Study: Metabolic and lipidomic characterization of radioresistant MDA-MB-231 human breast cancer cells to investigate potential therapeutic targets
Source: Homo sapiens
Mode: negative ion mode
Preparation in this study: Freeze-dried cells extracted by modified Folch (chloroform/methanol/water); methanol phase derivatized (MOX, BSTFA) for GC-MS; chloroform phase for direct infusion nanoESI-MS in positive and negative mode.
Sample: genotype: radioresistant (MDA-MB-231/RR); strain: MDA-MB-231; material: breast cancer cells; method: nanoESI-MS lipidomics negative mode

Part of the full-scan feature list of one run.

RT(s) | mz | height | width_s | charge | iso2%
44 | 549.2 | 3.4e3 | 1 | - | -
44 | 757.6 | 3.2e3 | 1 | - | -
44 | 512.3 | 2.9e3 | 3 | - | -
44 | 612.1 | 7.0e3 | 11 | - | -
44 | 588.1 | 5.0e3 | 2 | - | -
44 | 1064.0 | 3.8e3 | 7 | - | -
44 | 833.5 | 3.8e3 | 6 | - | -
44 | 607.0 | 6.6e3 | 8 | - | -
44 | 511.2 | 4.8e3 | 3 | - | -
44 | 510.6 | 3.9e3 | 4 | - | -
44 | 833.4 | 3.7e3 | 11 | 1 | -
44 | 630.2 | 3.5e3 | 6 | - | -
44 | 579.7 | 3.4e3 | 3 | - | -
44 | 639.3 | 3.0e3 | 8 | - | -
44 | 583.3 | 6.7e3 | 5 | - | -
44 | 592.2 | 5.7e3 | 10 | - | -
44 | 809.0 | 3.9e3 | 1 | - | -
44 | 615.4 | 3.7e3 | 4 | - | -
44 | 580.3 | 5.1e3 | 5 | - | -
44 | 758.3 | 4.8e3 | 6 | - | -
44 | 819.5 | 3.9e3 | 4 | - | -
44 | 539.8 | 3.1e3 | 5 | - | -
45 | 599.7 | 4.3e3 | 11 | - | -
45 | 606.6 | 6.3e3 | 6 | - | -
45 | 761.3 | 5.8e3 | 9 | - | -
45 | 591.8 | 5.2e3 | 2 | - | -
45 | 631.1 | 3.2e3 | 1 | - | -
45 | 549.1 | 2.9e3 | 8 | - | -
45 | 612.4 | 6.5e3 | 2 | - | -
45 | 579.0 | 4.7e3 | 10 | - | -
45 | 508.6 | 3.8e3 | 6 | - | -
45 | 804.4 | 3.1e3 | 9 | - | -
45 | 1057.8 | 2.9e3 | 2 | 1 | -
45 | 560.1 | 4.6e3 | 14 | - | -
45 | 600.1 | 4.6e3 | 8 | - | -
45 | 784.0 | 4.1e3 | 3 | - | -
45 | 1042.6 | 3.7e3 | 11 | - | -
45 | 1012.4 | 3.3e3 | 10 | - | -
45 | 626.1 | 3.2e3 | 12 | - | -
45 | 632.0 | 4.1e3 | 6 | - | -
45 | 642.1 | 3.8e3 | 2 | - | -
45 | 595.1 | 6.4e3 | 8 | - | -
45 | 1066.3 | 4.2e3 | 14 | - | -
45 | 774.6 | 3.1e3 | 2 | - | -
45 | 509.0 | 4.8e3 | 10 | - | -
45 | 590.2 | 4.5e3 | 7 | - | -
45 | 766.6 | 3.8e3 | 2 | - | -
45 | 550.9 | 3.3e3 | 4 | - | -
45 | 783.2 | 2.9e3 | 4 | - | -
45 | 1013.4 | 2.8e3 | 2 | 1 | -
46 | 614.0 | 5.1e3 | 4 | - | -
46 | 626.4 | 3.2e3 | 3 | - | -
46 | 863.6 | 4.1e3 | 5 | - | -
46 | 719.6 | 3.9e3 | 3 | - | -
46 | 832.7 | 3.4e3 | 9 | - | -
46 | 816.4 | 3.0e3 | 6 | - | -
46 | 614.5 | 4.3e3 | 1 | - | -
46 | 598.5 | 3.8e3 | 5 | - | -
46 | 624.2 | 3.8e3 | 7 | - | -
46 | 510.3 | 3.6e3 | 10 | - | -
46 | 550.1 | 5.3e3 | 10 | - | -
46 | 615.1 | 4.5e3 | 8 | - | -
46 | 580.7 | 3.5e3 | 4 | - | -
46 | 1062.3 | 3.0e3 | 1 | - | -
46 | 612.3 | 6.4e3 | 6 | - | -
46 | 556.9 | 5.0e3 | 6 | - | -
46 | 834.6 | 3.5e3 | 1 | 1 | -
46 | 721.6 | 3.4e3 | 8 | - | -
46 | 569.1 | 3.1e3 | 8 | - | -
46 | 693.5 | 2.9e3 | 5 | - | -
46 | 887.5 | 5.8e3 | 3 | - | -
46 | 835.6 | 5.3e3 | 4 | - | -
46 | 758.2 | 3.9e3 | 2 | - | -
46 | 819.4 | 3.7e3 | 5 | - | -
46 | 592.7 | 3.5e3 | 1 | - | -
46 | 625.8 | 3.4e3 | 6 | - | -
46 | 833.4 | 3.4e3 | 2 | - | -
46 | 556.9 | 5.3e3 | 11 | - | -
46 | 1040.3 | 4.3e3 | 4 | - | -
46 | 745.6 | 3.0e3 | 4 | - | -
46 | 595.7 | 4.6e3 | 3 | - | -
46 | 776.6 | 4.3e3 | 3 | - | -
46 | 600.3 | 3.4e3 | 2 | - | -
46 | 552.4 | 3.1e3 | 2 | - | -
46 | 1087.8 | 2.8e3 | 4 | - | -
47 | 790.3 | 5.3e3 | 6 | - | -
47 | 805.6 | 4.5e3 | 8 | - | -
47 | 759.2 | 4.2e3 | 8 | - | -
47 | 1059.4 | 3.5e3 | 2 | - | -
47 | 601.0 | 3.0e3 | 3 | - | -
47 | 624.0 | 3.0e3 | 11 | - | -
47 | 1032.4 | 3.0e3 | 3 | - | -
47 | 560.2 | 5.1e3 | 5 | - | -
47 | 805.1 | 3.9e3 | 4 | - | -
47 | 746.5 | 3.8e3 | 3 | - | -
47 | 556.3 | 3.4e3 | 9 | - | -
47 | 749.5 | 3.3e3 | 9 | - | -
47 | 644.0 | 3.1e3 | 5 | - | -
47 | 819.0 | 3.1e3 | 3 | - | -
47 | 539.1 | 6.5e3 | 13 | - | -
47 | 568.2 | 6.2e3 | 9 | - | -
47 | 590.1 | 5.3e3 | 5 | - | -
47 | 632.8 | 5.0e3 | 10 | - | -
47 | 719.5 | 4.6e3 | 4 | - | -
47 | 579.4 | 3.7e3 | 2 | - | -
47 | 834.5 | 3.5e3 | 8 | - | -
47 | 636.1 | 3.4e3 | 7 | - | -
47 | 746.7 | 3.0e3 | 2 | - | -
47 | 583.0 | 6.9e3 | 3 | - | -
47 | 550.5 | 4.9e3 | 2 | - | -
47 | 1067.3 | 4.5e3 | 8 | - | -
47 | 540.1 | 4.2e3 | 10 | - | -
47 | 1088.8 | 3.3e3 | 5 | 1 | -
47 | 831.2 | 3.2e3 | 2 | - | -
47 | 568.4 | 5.3e3 | 2 | - | -
47 | 539.4 | 4.6e3 | 2 | - | -
47 | 761.8 | 3.8e3 | 3 | - | -
47 | 510.4 | 3.1e3 | 7 | - | -
47 | 1065.3 | 4.6e3 | 7 | - | -
47 | 552.2 | 4.5e3 | 13 | 1 | -
47 | 556.0 | 3.5e3 | 3 | - | -
47 | 1086.6 | 3.3e3 | 16 | - | -
47 | 774.3 | 2.9e3 | 4 | - | -
47 | 744.5 | 2.9e3 | 7 | - | -
47 | 609.5 | 5.6e3 | 5 | - | -
47 | 818.4 | 5.3e3 | 4 | - | -
47 | 748.5 | 4.4e3 | 1 | - | -
47 | 1042.5 | 3.8e3 | 3 | - | -
47 | 774.5 | 3.4e3 | 8 | 1 | -
47 | 641.1 | 3.1e3 | 4 | - | -
47 | 639.4 | 2.8e3 | 4 | - | -
48 | 617.9 | 3.6e3 | 10 | - | -
48 | 1040.7 | 3.4e3 | 13 | 1 | -
48 | 1062.1 | 2.9e3 | 4 | - | -
48 | 1031.4 | 2.8e3 | 1 | - | -
48 | 607.0 | 7.0e3 | 11 | - | -
48 | 718.5 | 6.7e3 | 5 | - | -
48 | 575.8 | 4.4e3 | 6 | - | -
48 | 791.3 | 4.3e3 | 7 | - | -
48 | 550.9 | 4.0e3 | 7 | - | -
48 | 762.2 | 3.7e3 | 7 | 1 | -
48 | 888.6 | 3.4e3 | 7 | - | -
48 | 834.8 | 3.4e3 | 7 | - | -
48 | 775.7 | 3.3e3 | 7 | - | -
48 | 767.5 | 3.1e3 | 3 | - | -
48 | 633.8 | 3.0e3 | 11 | - | -
48 | 773.5 | 3.0e3 | 10 | - | -
48 | 640.2 | 4.2e3 | 7 | - | -
48 | 641.9 | 3.8e3 | 6 | - | -
48 | 605.0 | 3.4e3 | 15 | - | -
48 | 631.0 | 4.9e3 | 5 | - | -
48 | 640.0 | 3.9e3 | 13 | - | -
48 | 534.2 | 3.6e3 | 3 | - | -
48 | 791.4 | 3.4e3 | 7 | - | -
48 | 836.8 | 3.1e3 | 4 | - | -
48 | 1089.1 | 3.3e3 | 7 | - | -
48 | 819.4 | 3.9e3 | 6 | - | -
48 | 634.2 | 3.7e3 | 12 | - | -
48 | 773.6 | 3.6e3 | 7 | - | -
48 | 820.5 | 3.6e3 | 2 | - | -
48 | 1061.6 | 3.4e3 | 4 | - | -
48 | 757.6 | 3.2e3 | 2 | - | -
48 | 1090.4 | 3.0e3 | 2 | 1 | -
48 | 579.3 | 2.8e3 | 1 | - | -
48 | 808.6 | 6.3e3 | 6 | - | -
48 | 595.3 | 5.7e3 | 8 | - | -
48 | 567.2 | 5.7e3 | 4 | - | -
48 | 589.1 | 4.0e3 | 10 | - | -
48 | 575.5 | 3.9e3 | 3 | - | -
48 | 861.6 | 3.9e3 | 5 | 1 | -
48 | 783.6 | 3.5e3 | 1 | - | -
48 | 818.0 | 3.1e3 | 1 | - | -
48 | 861.6 | 3.1e3 | 8 | 1 | -
48 | 1087.6 | 3.0e3 | 6 | - | -
48 | 538.2 | 5.1e3 | 5 | - | -
48 | 633.0 | 5.1e3 | 8 | - | -
48 | 810.4 | 4.2e3 | 9 | - | -
48 | 576.9 | 3.5e3 | 9 | - | -
48 | 600.9 | 3.1e3 | 15 | - | -
48 | 623.5 | 2.8e3 | 2 | - | -
49 | 592.0 | 6.2e3 | 8 | - | -
49 | 1014.6 | 3.2e3 | 5 | - | -
49 | 533.2 | 3.1e3 | 10 | - | -
49 | 1028.0 | 2.9e3 | 1 | - | -
49 | 722.7 | 2.8e3 | 2 | - | -
49 | 606.5 | 5.0e3 | 2 | - | -
49 | 783.6 | 4.1e3 | 4 | - | -
49 | 1062.5 | 3.2e3 | 5 | - | -
49 | 1030.7 | 2.8e3 | 7 | - | -
49 | 596.0 | 7.0e3 | 3 | - | -
49 | 885.8 | 6.7e3 | 1 | - | -
49 | 883.6 | 3.1e3 | 8 | - | -
49 | 642.2 | 5.0e3 | 1 | 1 | -
49 | 757.7 | 3.4e3 | 4 | - | -
49 | 606.0 | 3.4e3 | 1 | - | -
49 | 630.1 | 3.8e3 | 2 | - | -
49 | 591.0 | 3.4e3 | 4 | - | -
49 | 693.4 | 3.1e3 | 5 | 1 | -
49 | 1042.3 | 2.9e3 | 7 | - | -
49 | 1037.2 | 2.8e3 | 4 | - | -
